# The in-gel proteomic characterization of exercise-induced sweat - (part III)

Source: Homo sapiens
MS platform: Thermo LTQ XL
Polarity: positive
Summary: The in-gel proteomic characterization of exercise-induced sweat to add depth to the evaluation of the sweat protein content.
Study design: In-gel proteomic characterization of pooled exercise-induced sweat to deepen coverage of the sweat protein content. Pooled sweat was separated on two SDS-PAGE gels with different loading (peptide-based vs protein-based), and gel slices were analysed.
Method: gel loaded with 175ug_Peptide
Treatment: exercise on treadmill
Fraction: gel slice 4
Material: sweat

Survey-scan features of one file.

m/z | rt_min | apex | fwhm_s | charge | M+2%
561.398 | 60.47 | 2.0e3 | 38 | - | -
445.121 | 60.47 | 1.7e3 | 37 | - | -
531.144 | 60.47 | 1.6e3 | 48 | - | -
367.337 | 60.47 | 1.3e3 | 69 | - | -
445.224 | 60.47 | 1.3e3 | 27 | - | -
709.187 | 60.47 | 7.5e2 | 24 | - | -
473.345 | 60.47 | 7.3e2 | 42 | - | -
461.330 | 60.47 | 5.7e2 | 52 | - | -
367.265 | 60.47 | 3.2e2 | 27 | - | -
513.134 | 60.59 | 6.8e2 | 32 | - | -
475.379 | 60.59 | 4.6e2 | 36 | - | -
808.123 | 60.59 | 4.5e2 | 28 | - | -
1087.580 | 60.65 | 1.2e3 | 59 | - | -
402.965 | 60.65 | 5.9e2 | 42 | - | -
399.270 | 60.65 | 5.8e2 | 17 | - | -
398.279 | 60.68 | 9.8e2 | 42 | - | -
384.300 | 60.68 | 9.3e2 | 42 | - | -
398.258 | 60.68 | 9.1e2 | 24 | - | -
399.291 | 60.68 | 8.7e2 | 42 | - | -
424.184 | 60.68 | 8.0e2 | 13 | - | -
381.251 | 60.68 | 7.5e2 | 13 | - | -
1106.562 | 60.68 | 7.1e2 | 7 | - | -
475.004 | 60.68 | 6.2e2 | 23 | - | -
383.157 | 60.71 | 1.6e3 | 24 | - | -
1196.610 | 60.71 | 1.1e3 | 44 | - | -
1202.113 | 60.71 | 9.5e2 | 24 | 2 | -
383.266 | 60.71 | 7.8e2 | 11 | - | -
411.291 | 60.71 | 6.9e2 | 21 | - | -
353.249 | 60.71 | 5.6e2 | 42 | - | -
403.336 | 60.71 | 5.3e2 | 16 | - | -
383.260 | 60.71 | 4.7e2 | 29 | - | -
376.289 | 60.71 | 4.5e2 | 14 | - | -
369.142 | 60.74 | 3.3e3 | 24 | 1 | -
397.246 | 60.74 | 1.0e3 | 19 | - | -
369.251 | 60.74 | 9.9e2 | 14 | - | -
383.278 | 60.74 | 9.4e2 | 51 | - | -
413.249 | 60.74 | 8.5e2 | 13 | - | -
379.235 | 60.74 | 7.8e2 | 19 | - | -
410.168 | 60.74 | 7.5e2 | 17 | - | -
717.079 | 60.74 | 6.7e2 | 28 | - | -
619.311 | 60.77 | 1.3e3 | 61 | - | -
1203.115 | 60.77 | 9.5e2 | 21 | - | -
395.230 | 60.77 | 9.3e2 | 17 | - | -
411.234 | 60.77 | 5.1e2 | 17 | - | -
414.062 | 60.77 | 5.0e2 | 30 | - | -
351.131 | 60.77 | 4.3e2 | 11 | - | -
489.056 | 60.77 | 3.9e2 | 42 | - | -
387.152 | 60.82 | 2.1e3 | 24 | - | -
401.168 | 60.82 | 2.0e3 | 23 | - | -
406.173 | 60.82 | 7.7e2 | 21 | - | -
412.296 | 60.82 | 5.1e2 | 19 | - | -
395.260 | 60.84 | 6.9e3 | 44 | 1 | 55
392.158 | 60.84 | 1.2e3 | 24 | - | -
411.255 | 60.84 | 1.1e3 | 35 | - | -
503.246 | 60.84 | 8.8e2 | 19 | - | -
397.136 | 60.84 | 7.3e2 | 24 | - | -
364.253 | 60.84 | 5.8e2 | 15 | - | -
413.078 | 60.84 | 5.4e2 | 28 | - | -
475.252 | 60.84 | 5.2e2 | 14 | - | -
457.272 | 60.87 | 5.4e3 | 40 | - | -
383.296 | 60.87 | 4.8e3 | 51 | - | -
379.265 | 60.87 | 4.0e3 | 41 | 1 | 27
374.304 | 60.87 | 2.6e3 | 46 | - | -
367.301 | 60.87 | 2.4e3 | 49 | - | -
393.244 | 60.87 | 1.4e3 | 26 | - | -
393.281 | 60.87 | 7.7e2 | 27 | - | -
412.046 | 60.87 | 7.6e2 | 42 | - | -
809.106 | 60.87 | 7.1e2 | 35 | - | -
504.119 | 60.87 | 4.9e2 | 28 | - | -
390.299 | 60.94 | 6.6e2 | 41 | - | -
398.242 | 60.94 | 6.0e2 | 13 | - | -
501.331 | 60.94 | 4.4e2 | 13 | - | -
365.286 | 61.03 | 5.1e3 | 52 | - | -
376.299 | 61.03 | 2.5e3 | 35 | - | -
575.285 | 61.03 | 1.0e3 | 45 | - | -
376.320 | 61.03 | 9.5e2 | 31 | - | -
353.286 | 61.03 | 9.3e2 | 31 | - | -
429.241 | 61.32 | 2.4e3 | 28 | - | -
1116.384 | 61.32 | 2.1e3 | 28 | - | -
1119.383 | 61.45 | 4.9e3 | 36 | - | -
1399.481 | 61.45 | 1.9e3 | 33 | - | -
1121.567 | 61.45 | 1.6e3 | 28 | - | -
1398.977 | 61.49 | 3.2e3 | 41 | - | -
1394.977 | 61.49 | 3.1e3 | 48 | - | -
366.140 | 61.62 | 2.7e3 | 58 | - | -
1115.981 | 61.64 | 3.9e3 | 32 | - | -
587.279 | 61.68 | 1.7e3 | 42 | - | -
1115.782 | 61.70 | 4.0e3 | 18 | - | -
1116.181 | 61.70 | 3.9e3 | 20 | - | -
1521.844 | 61.70 | 3.5e3 | 14 | - | -
400.985 | 61.70 | 3.1e3 | 16 | - | -
682.892 | 61.70 | 2.1e3 | 26 | - | -
779.369 | 61.74 | 6.3e3 | 64 | - | -
1521.809 | 61.74 | 2.9e3 | 17 | - | -
551.258 | 61.76 | 2.7e3 | 64 | - | -
357.148 | 61.78 | 5.4e3 | 12 | - | -
991.522 | 61.83 | 4.3e3 | 39 | - | -
367.993 | 61.83 | 2.8e3 | 68 | - | -
361.026 | 61.99 | 2.4e3 | 14 | - | -
350.877 | 62.18 | 2.4e3 | 45 | - | -
